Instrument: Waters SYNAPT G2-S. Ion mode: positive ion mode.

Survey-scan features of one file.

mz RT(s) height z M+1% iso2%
260.898 693 4.3e2 - - -
190.134 693 4.1e2 - - -
289.153 693 4.0e2 - - -
270.978 693 3.7e2 - - -
307.190 693 3.6e2 - - -
190.099 693 2.7e2 - - -
221.163 693 2.6e2 - - -
789.636 693 2.3e2 - - -
640.443 698 1.0e3 - - -
220.112 698 5.7e2 - - -
149.083 698 4.7e2 - - -
150.978 698 4.4e2 - - -
385.292 698 4.2e2 - - -
168.114 698 3.8e2 - - -
227.954 698 3.6e2 - - -
844.778 698 3.4e2 - - -
572.834 698 3.3e2 - - -
399.247 698 2.8e2 - - -
123.092 702 1.6e3 - - -
199.181 702 1.3e3 - - -
367.152 702 9.7e2 - - -
178.134 702 6.0e2 - - -
227.126 702 4.5e2 - - -
333.151 702 4.4e2 - - -
640.827 702 3.4e2 - - -
124.924 702 3.4e2 - - -
614.812 702 3.1e2 - - -
232.170 702 3.0e2 - - -
808.743 702 2.9e2 - - -
261.075 702 2.2e2 - - -
182.129 702 2.1e2 - - -
225.111 702 1.7e2 - - -
110.072 706 9.2e2 - - -
176.119 706 6.9e2 - - -
383.125 706 5.1e2 - - -
191.130 706 4.9e2 - - -
157.084 706 4.1e2 - - -
724.779 706 3.9e2 - - -
359.204 706 3.8e2 - - -
289.068 706 3.5e2 - - -
245.116 706 3.4e2 - - -
188.119 706 3.4e2 - - -
642.823 706 2.3e2 - - -
473.343 706 2.3e2 - - -
733.530 706 2.2e2 - - -
192.175 706 2.1e2 - - -
436.860 710 8.8e2 - - -
255.121 710 5.8e2 - - -
485.305 710 5.2e2 - - -
776.795 710 4.2e2 - - -
204.125 710 3.9e2 - - -
178.159 710 3.7e2 - - -
190.109 710 2.9e2 - - -
437.209 710 2.7e2 - - -
349.182 710 2.1e2 - - -
469.328 715 6.5e2 - - -
285.128 715 4.2e2 - - -
624.847 715 3.6e2 - - -
184.112 715 3.2e2 - - -
429.317 715 3.0e2 - - -
127.087 715 3.0e2 - - -
162.112 715 2.5e2 - - -
631.112 718 3.4e3 1 59 53
638.212 718 1.2e3 - - -
245.100 718 1.1e3 - - -
354.285 718 1.0e3 - - -
175.133 718 6.4e2 - - -
153.067 718 3.4e2 - - -
546.820 718 3.2e2 - - -
175.099 718 2.7e2 - - -
285.167 718 1.9e2 - - -
122.097 721 1.6e3 - - -
111.092 721 9.1e2 - - -
331.209 721 8.4e2 - - -
318.124 721 4.2e2 - - -
250.179 721 3.9e2 - - -
817.668 721 3.6e2 - - -
677.445 721 3.3e2 - - -
308.207 721 2.8e2 - - -
745.590 721 2.1e2 - - -
313.215 721 1.9e2 - - -
686.199 726 2.9e3 1 47 -
705.131 726 2.5e3 1 57 48
357.147 726 1.6e3 1 16 -
332.331 726 1.4e3 - - -
130.066 726 7.1e2 - - -
216.127 726 6.3e2 - - -
139.099 726 5.4e2 - - -
366.140 726 4.6e2 - - -
305.155 726 4.0e2 - - -
421.147 726 3.9e2 - - -
167.118 726 3.8e2 - - -
164.144 726 3.6e2 - - -
204.113 726 3.1e2 - - -
373.120 730 9.0e2 - - -
103.076 730 6.3e2 - - -
702.860 730 4.9e2 - - -
336.129 730 3.4e2 - - -
846.703 730 3.3e2 - - -
258.138 730 3.2e2 - - -
377.209 730 2.6e2 - - -
787.591 730 2.6e2 - - -
134.096 730 1.9e2 - - -
271.152 734 1.1e3 1 26 -
271.188 734 1.0e3 - - -
478.834 734 6.4e2 - - -
180.114 734 5.6e2 - - -
221.076 734 4.3e2 - - -
400.218 734 3.8e2 - - -
313.162 734 3.7e2 - - -
181.095 734 3.7e2 - - -
124.076 734 3.1e2 - - -
396.872 734 2.5e2 - - -
557.097 734 2.5e2 - - -
259.096 734 2.4e2 - - -
159.092 734 2.1e2 - - -
233.078 738 9.5e2 - - -
333.095 738 6.3e2 - - -
152.119 738 5.8e2 - - -
355.151 738 5.5e2 - - -
262.180 738 3.7e2 - - -
174.104 738 3.6e2 - - -
353.208 738 3.2e2 - - -
380.900 738 3.1e2 - - -
175.124 738 2.5e2 - - -
201.074 743 1.3e3 - - -
248.873 743 7.2e2 - - -
165.102 743 5.8e2 - - -
696.510 743 4.4e2 - - -
200.184 743 3.4e2 - - -
410.854 743 3.4e2 - - -
261.147 743 3.2e2 - - -
371.127 743 3.0e2 - - -
221.164 743 2.5e2 - - -
203.130 743 2.4e2 - - -
188.131 743 2.3e2 - - -
125.091 746 9.7e2 - - -
273.131 746 3.3e2 - - -
241.177 746 3.1e2 - - -
656.798 746 2.9e2 - - -
217.084 746 1.9e2 - - -
138.103 749 1.1e3 - - -
231.121 749 6.8e2 - - -
289.126 749 6.5e2 - - -
229.106 749 5.0e2 - - -
478.839 749 5.0e2 - - -
520.820 749 3.8e2 - - -
286.951 749 3.8e2 - - -
120.082 749 3.6e2 - - -
214.113 749 3.4e2 - - -
329.156 749 2.7e2 - - -
220.145 749 2.5e2 - - -
546.828 749 2.4e2 - - -
701.409 754 3.7e3 - - -
685.434 754 2.8e3 - - -
663.453 754 1.6e3 - - -
158.097 754 1.4e3 - - -
360.244 754 1.2e3 - - -
398.241 754 3.1e2 - - -
130.160 754 2.9e2 - - -
165.049 754 2.1e2 - - -
550.630 758 5.1e2 - - -
284.332 758 3.4e2 - - -
155.155 758 3.0e2 - - -
144.081 762 6.4e2 - - -
216.129 762 6.2e2 - - -
108.082 762 5.8e2 - - -
135.092 762 5.3e2 - - -
402.357 762 5.1e2 - - -
151.123 762 4.4e2 - - -
192.138 762 3.6e2 - - -
256.263 762 3.4e2 - - -
329.229 762 3.2e2 - - -
168.081 762 2.0e2 - - -
149.082 766 5.0e2 - - -
586.330 766 3.3e2 - - -
257.100 766 2.8e2 - - -
771.606 766 2.6e2 - - -
279.094 771 1.6e3 - - -
759.217 771 9.1e2 - - -
162.103 771 8.1e2 - - -
585.994 771 6.5e2 - - -
639.975 771 4.8e2 - - -
360.363 771 4.7e2 - - -
138.092 771 3.9e2 - - -
803.653 771 3.5e2 - - -
229.068 771 3.3e2 - - -
579.021 771 3.2e2 - - -
271.115 771 3.1e2 - - -
761.605 771 2.6e2 - - -
125.108 774 1.6e3 - - -
758.221 774 1.1e3 - - -
779.147 774 9.3e2 1 54 61
556.643 774 7.3e2 - - -
600.674 774 5.8e2 3 91 -
780.146 774 4.9e2 - - -
619.974 774 4.8e2 - - -
551.652 774 4.8e2 - - -
705.506 774 4.7e2 - - -
220.111 774 4.4e2 - - -
